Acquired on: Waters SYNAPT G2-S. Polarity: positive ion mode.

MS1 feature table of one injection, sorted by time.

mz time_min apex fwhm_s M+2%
649.475 10.24 6.4e3 13 -
422.469 10.24 5.2e3 11 -
763.548 10.24 5.1e3 12 -
710.589 10.24 3.9e3 9 -
762.564 10.24 3.9e3 12 -
635.495 10.24 3.9e3 8 -
724.602 10.24 3.7e3 11 -
977.771 10.24 3.6e3 6 -
684.644 10.24 3.3e3 14 -
746.531 10.24 3.2e3 8 -
648.624 10.24 3.2e3 12 -
414.428 10.24 3.0e3 58 -
721.602 10.24 3.0e3 9 -
973.720 10.24 2.8e3 9 -
725.549 10.24 2.5e3 6 -
647.460 10.24 2.1e3 11 -
567.521 10.24 2.1e3 4 -
678.634 10.24 2.0e3 5 -
612.551 10.26 9.3e3 13 -
698.588 10.26 7.9e3 12 -
283.261 10.26 7.8e3 21 -
628.546 10.26 7.7e3 10 -
964.775 10.26 6.7e3 12 -
731.525 10.26 6.4e3 14 -
565.559 10.26 5.3e3 17 -
273.257 10.26 5.2e3 12 -
708.607 10.26 5.1e3 18 -
979.733 10.26 5.0e3 9 -
742.613 10.26 4.8e3 18 -
964.713 10.26 4.5e3 9 -
814.627 10.26 3.9e3 12 -
776.577 10.26 3.1e3 11 -
255.230 10.26 2.9e3 17 -
695.482 10.26 2.5e3 12 -
592.534 10.26 2.4e3 5 -
415.318 10.26 2.1e3 9 -
980.719 10.26 2.0e3 5 -
663.491 10.26 1.9e3 8 -
733.533 10.27 9.7e3 12 -
976.723 10.27 7.3e3 15 -
341.303 10.27 6.9e3 20 -
712.602 10.27 6.3e3 14 -
652.582 10.27 4.9e3 13 -
674.552 10.27 3.8e3 10 -
309.277 10.27 3.4e3 17 -
355.282 10.27 3.3e3 22 -
654.561 10.27 3.2e3 10 -
675.492 10.27 2.6e3 7 -
396.454 10.27 2.1e3 5 -
746.561 10.27 2.0e3 7 -
747.546 10.29 9.0e3 12 -
761.563 10.29 7.3e3 12 -
610.572 10.29 7.2e3 16 -
281.050 10.29 6.3e3 87 -
503.104 10.29 4.6e3 41 -
1017.688 10.29 3.9e3 13 -
626.566 10.29 3.9e3 12 -
773.565 10.29 3.9e3 11 -
451.448 10.29 3.8e3 8 -
642.562 10.29 2.9e3 8 -
887.647 10.29 2.7e3 6 -
735.619 10.29 2.6e3 8 -
415.034 10.29 2.6e3 17 -
606.549 10.29 2.5e3 8 -
678.597 10.29 2.4e3 5 -
677.506 10.31 7.9e3 11 -
978.730 10.31 6.8e3 11 -
726.617 10.31 6.1e3 13 -
975.731 10.31 5.8e3 13 -
787.583 10.31 5.3e3 10 -
967.715 10.31 4.7e3 18 -
874.655 10.31 3.7e3 9 -
465.463 10.31 3.7e3 8 -
860.636 10.31 3.6e3 5 -
1005.674 10.31 3.5e3 8 -
749.632 10.31 3.5e3 9 -
766.648 10.31 3.4e3 5 -
1017.672 10.31 2.8e3 10 -
542.562 10.33 8.9e3 13 -
680.613 10.33 7.3e3 16 -
593.546 10.33 4.1e3 13 -
813.591 10.33 3.4e3 9 -
786.640 10.33 3.3e3 8 -
703.525 10.33 2.9e3 7 -
754.648 10.33 2.8e3 8 -
873.260 10.33 2.6e3 6 -
479.478 10.34 7.7e3 10 -
888.668 10.34 7.6e3 11 -
971.722 10.34 7.4e3 18 53
853.164 10.34 6.1e3 10 81
383.313 10.34 5.8e3 21 -
682.592 10.34 4.8e3 12 -
775.576 10.34 4.7e3 12 -
675.564 10.34 4.6e3 15 -
740.634 10.34 4.5e3 10 -
977.723 10.34 4.1e3 10 -
494.562 10.34 4.0e3 12 -
1016.686 10.34 3.8e3 15 -
531.510 10.34 3.6e3 12 -
593.592 10.34 3.6e3 19 -
990.705 10.34 3.2e3 8 -
801.664 10.34 2.8e3 7 -
792.663 10.34 2.8e3 8 -
710.622 10.36 7.1e3 14 -
505.494 10.36 5.9e3 9 -
690.579 10.36 3.6e3 8 -
356.069 10.36 3.5e3 51 -
621.578 10.36 2.5e3 7 -
493.494 10.38 8.2e3 10 -
922.763 10.38 8.0e3 20 -
815.677 10.38 6.2e3 8 -
519.509 10.38 6.1e3 8 -
705.538 10.38 5.9e3 11 -
636.590 10.38 4.5e3 14 -
968.719 10.38 4.3e3 14 -
835.598 10.38 3.9e3 11 -
670.592 10.38 3.7e3 8 -
661.608 10.38 2.8e3 7 -
713.519 10.38 2.3e3 4 -
750.654 10.39 8.7e3 12 -
682.628 10.39 7.9e3 16 -
759.584 10.39 7.6e3 13 -
736.638 10.39 6.0e3 15 -
800.658 10.39 5.5e3 12 -
411.344 10.39 5.1e3 18 -
831.641 10.39 4.7e3 14 -
771.583 10.39 3.9e3 8 -
843.640 10.39 3.7e3 8 -
772.586 10.39 3.7e3 8 -
763.656 10.39 3.5e3 9 -
596.593 10.39 3.0e3 6 -
493.385 10.39 2.7e3 13 -
650.608 10.39 2.4e3 13 -
950.794 10.41 6.8e3 25 -
383.328 10.41 5.9e3 25 -
849.615 10.41 5.0e3 16 -
699.591 10.41 5.0e3 25 -
698.624 10.41 4.9e3 9 -
762.656 10.41 4.3e3 10 -
817.623 10.41 3.7e3 12 -
397.293 10.41 3.7e3 39 -
537.446 10.41 2.7e3 7 -
237.220 10.41 2.5e3 14 -
901.682 10.43 7.2e3 13 -
439.375 10.43 7.1e3 21 -
311.293 10.43 6.5e3 27 -
724.639 10.43 6.3e3 12 -
776.670 10.43 6.0e3 15 -
715.537 10.43 6.0e3 13 -
733.569 10.43 5.9e3 11 -
747.585 10.43 5.6e3 12 -
854.702 10.43 5.2e3 9 -
664.622 10.43 4.8e3 29 -
559.540 10.43 4.4e3 13 -
453.391 10.43 4.3e3 17 -
927.182 10.43 4.1e3 10 -
928.182 10.43 3.9e3 7 -
857.653 10.43 3.5e3 13 -
937.630 10.43 3.1e3 8 -
563.463 10.43 2.7e3 9 -
548.609 10.43 2.7e3 8 -
785.599 10.45 9.1e3 13 -
521.525 10.45 8.9e3 12 -
547.540 10.45 7.3e3 12 -
479.406 10.45 5.9e3 16 -
663.624 10.45 5.8e3 18 -
751.657 10.45 5.7e3 13 -
367.333 10.45 4.8e3 36 -
411.308 10.45 4.8e3 35 -
649.609 10.45 4.7e3 17 -
845.656 10.45 4.7e3 8 -
676.654 10.45 3.5e3 18 -
545.453 10.45 3.4e3 15 -
505.421 10.45 3.3e3 7 -
465.390 10.45 3.2e3 12 -
802.689 10.45 3.2e3 22 -
551.462 10.45 2.9e3 9 -
385.344 10.45 2.9e3 27 -
1001.678 10.46 7.9e3 16 -
894.744 10.46 6.7e3 16 -
811.615 10.46 5.7e3 15 -
589.479 10.46 4.8e3 20 -
683.632 10.46 3.5e3 10 -
413.288 10.46 3.4e3 78 -
339.343 10.46 3.3e3 77 -
353.339 10.46 3.1e3 10 -
425.396 10.46 3.0e3 11 -
561.556 10.49 8.9e3 13 -
958.747 10.49 8.5e3 14 -
868.721 10.49 7.9e3 12 -
972.764 10.49 7.3e3 14 -
863.632 10.49 7.2e3 14 -
825.630 10.49 6.8e3 16 -
677.581 10.49 6.5e3 13 -
816.701 10.49 6.5e3 15 -
439.339 10.49 4.9e3 41 -
824.728 10.49 4.2e3 9 -
565.478 10.49 3.5e3 19 -
587.572 10.49 3.1e3 7 -
887.696 10.49 2.7e3 11 -
441.319 10.51 8.6e3 64 -
830.717 10.51 7.5e3 14 -
877.648 10.51 7.0e3 16 -
882.734 10.51 6.1e3 13 -
1001.200 10.51 3.8e3 8 77
399.324 10.51 3.7e3 72 -
670.557 10.51 2.8e3 27 -
891.663 10.53 8.8e3 19 -
624.624 10.53 4.9e3 15 -
677.641 10.53 4.3e3 33 -
467.370 10.53 4.3e3 45 -
455.334 10.53 4.2e3 82 -
591.494 10.53 4.2e3 20 -
937.741 10.53 4.2e3 10 -
575.572 10.53 4.1e3 14 -
895.741 10.53 3.8e3 13 -
885.691 10.53 3.6e3 12 -
549.556 10.54 6.2e3 13 -
957.743 10.54 5.9e3 19 -
617.510 10.54 5.8e3 22 -
865.660 10.54 4.6e3 16 -
427.303 10.54 4.0e3 88 -
838.741 10.54 3.3e3 9 -
887.706 10.54 3.2e3 10 -
826.692 10.54 3.1e3 16 -
873.688 10.54 3.1e3 11 -
573.484 10.56 9.1e3 20 -
666.635 10.56 6.6e3 22 -
453.354 10.56 6.1e3 40 -
593.509 10.56 4.9e3 27 -
961.726 10.56 3.6e3 20 -
879.737 10.56 3.3e3 24 -
617.146 10.56 3.2e3 55 -
724.712 10.56 3.2e3 14 -
692.654 10.56 2.5e3 12 -
905.679 10.58 5.6e3 18 -
589.587 10.58 5.2e3 14 -
866.773 10.58 4.2e3 11 -
722.636 10.58 3.9e3 11 -
811.673 10.58 3.1e3 16 -
851.704 10.58 2.5e3 9 -
599.499 10.59 5.9e3 22 -
563.571 10.59 5.2e3 17 -
787.671 10.59 3.7e3 15 -
684.570 10.59 3.6e3 17 -
883.766 10.59 3.1e3 9 -
1075.219 10.59 2.6e3 5 -
919.701 10.61 9.0e3 17 -
882.697 10.61 6.2e3 20 -
511.459 10.61 5.9e3 21 -
924.779 10.61 5.2e3 18 -
799.672 10.61 5.2e3 22 -
825.688 10.61 4.0e3 20 -
879.675 10.61 3.5e3 15 -
1077.219 10.61 2.6e3 8 -
742.615 10.61 2.4e3 36 -
893.692 10.63 7.4e3 20 -
791.635 10.63 4.3e3 18 -
801.688 10.63 4.1e3 23 -
587.499 10.63 3.4e3 21 -
906.679 10.63 3.3e3 18 -
773.656 10.63 2.7e3 7 -
921.722 10.66 6.4e3 24 -
813.687 10.66 5.0e3 21 -
1061.283 10.66 4.5e3 63 -
747.544 10.66 3.5e3 16 -
761.562 10.66 2.4e3 16 -
805.651 10.68 4.8e3 20 -
964.847 10.68 4.0e3 17 -
839.704 10.68 3.6e3 17 -
907.705 10.68 2.8e3 10 -
915.811 10.68 2.3e3 12 -
282.278 10.68 2.2e3 49 -
752.745 10.68 2.2e3 17 -
886.777 10.70 9.3e3 14 -
912.780 10.70 8.8e3 18 -
841.720 10.70 3.8e3 24 -
744.561 10.71 2.3e3 9 -
827.703 10.73 6.3e3 28 -
924.740 10.73 4.9e3 10 -
578.656 10.73 2.5e3 17 -
956.856 10.73 2.5e3 5 -
367.108 10.73 2.4e3 58 -
855.736 10.75 4.2e3 36 -
922.727 10.75 3.9e3 17 -
883.765 10.75 2.2e3 10 -
926.797 10.77 9.0e3 20 -
853.719 10.77 3.9e3 26 -
829.719 10.77 3.6e3 23 -
591.602 10.77 3.3e3 17 -
937.744 10.77 3.2e3 7 -
705.500 10.77 3.1e3 45 -
617.547 10.77 2.9e3 25 -
899.727 10.78 6.1e3 9 -
815.703 10.78 3.8e3 25 -
629.547 10.78 2.8e3 27 -
788.613 10.78 2.6e3 12 -
975.735 10.78 2.5e3 17 -
412.376 10.78 2.1e3 55 -
654.600 10.78 2.1e3 28 -
909.723 10.80 4.8e3 23 -
928.823 10.80 4.2e3 28 -
914.811 10.80 3.8e3 20 -
581.538 10.80 3.0e3 35 -
902.277 10.80 2.7e3 57 -
551.538 10.80 2.1e3 18 -
256.263 10.80 2.1e3 45 -
954.828 10.83 3.8e3 24 -
940.814 10.83 3.2e3 19 -
631.562 10.83 3.1e3 32 -
916.826 10.85 5.3e3 31 -
911.739 10.85 5.3e3 30 -
912.792 10.85 3.3e3 11 -
686.552 10.85 2.7e3 54 -
705.129 10.85 2.2e3 6 -
763.215 10.85 2.1e3 8 -
843.734 10.85 1.9e3 10 -
931.846 10.86 4.7e3 44 -
936.746 10.86 2.7e3 58 -
563.538 10.86 2.5e3 31 -
284.294 10.86 2.2e3 46 -
344.314 10.88 2.6e3 66 -
968.844 10.88 2.0e3 11 -
898.728 10.90 9.2e3 24 -
886.728 10.90 6.5e3 29 -
854.803 10.90 3.7e3 33 -
619.562 10.90 3.6e3 32 -
937.752 10.90 3.0e3 26 -
593.546 10.91 9.3e3 39 -
634.173 10.91 2.1e3 40 -
891.815 10.93 8.6e3 31 -
961.714 10.93 3.5e3 22 -
565.557 10.93 2.9e3 56 -
773.602 10.93 2.3e3 6 -
700.566 10.95 3.5e3 67 -
930.842 10.97 7.7e3 37 -
461.149 10.97 4.0e3 72 -
608.566 10.97 3.8e3 54 -
912.744 10.97 3.3e3 28 -
828.693 10.97 2.6e3 20 -
314.341 10.97 2.6e3 41 -
696.187 10.97 2.2e3 52 -
296.294 10.97 1.9e3 38 -
868.817 10.97 1.8e3 8 -
925.753 10.98 5.8e3 31 -
913.756 10.98 5.1e3 28 -
870.739 10.98 4.8e3 37 -
939.770 10.98 2.8e3 35 -
672.532 10.98 2.3e3 13 -
399.357 10.98 2.3e3 48 -
982.857 10.98 2.1e3 19 -
634.581 11.00 2.1e3 23 -
978.748 11.00 1.9e3 11 -
883.764 11.00 1.9e3 7 -
918.842 11.02 6.8e3 38 -
944.858 11.02 2.6e3 32 -
684.570 11.02 2.5e3 34 -
725.517 11.02 1.7e3 11 -
887.737 11.03 5.5e3 33 -
867.814 11.03 5.1e3 38 -
958.872 11.03 4.5e3 29 -
901.750 11.03 4.2e3 12 -
621.579 11.03 3.8e3 46 -
893.831 11.05 5.6e3 36 -
633.578 11.05 3.7e3 49 -
519.136 11.05 1.9e3 9 -
425.371 11.07 2.4e3 32 -
802.637 11.07 2.1e3 13 -
635.594 11.09 4.7e3 53 -
795.264 11.09 2.0e3 55 -
848.511 11.09 1.9e3 25 -
682.630 11.09 1.6e3 11 -
656.534 11.10 2.4e3 12 -
650.612 11.10 2.2e3 54 -
612.554 11.10 1.8e3 17 -
430.088 11.10 1.5e3 23 -
933.862 11.12 5.7e3 48 -
914.760 11.12 2.9e3 36 -
647.594 11.12 2.7e3 44 -
888.744 11.12 2.6e3 39 -
788.611 11.14 2.8e3 21 -
728.594 11.14 2.5e3 7 -
468.386 11.14 2.4e3 13 -
591.569 11.14 2.2e3 26 -
397.295 11.14 1.9e3 13 -
681.992 11.14 1.5e3 7 -
880.825 11.17 9.6e3 40 -
411.372 11.17 5.5e3 76 -
927.788 11.17 2.3e3 9 -
958.876 11.18 4.5e3 21 -
622.583 11.18 1.9e3 17 -
269.099 11.18 1.7e3 13 -
661.610 11.20 3.6e3 51 -
871.748 11.20 1.8e3 9 -
568.476 11.20 1.6e3 5 -
881.830 11.22 4.8e3 37 -
960.889 11.22 4.7e3 50 -
947.878 11.22 2.7e3 34 -
678.643 11.22 2.0e3 19 -
439.377 11.22 1.8e3 8 -
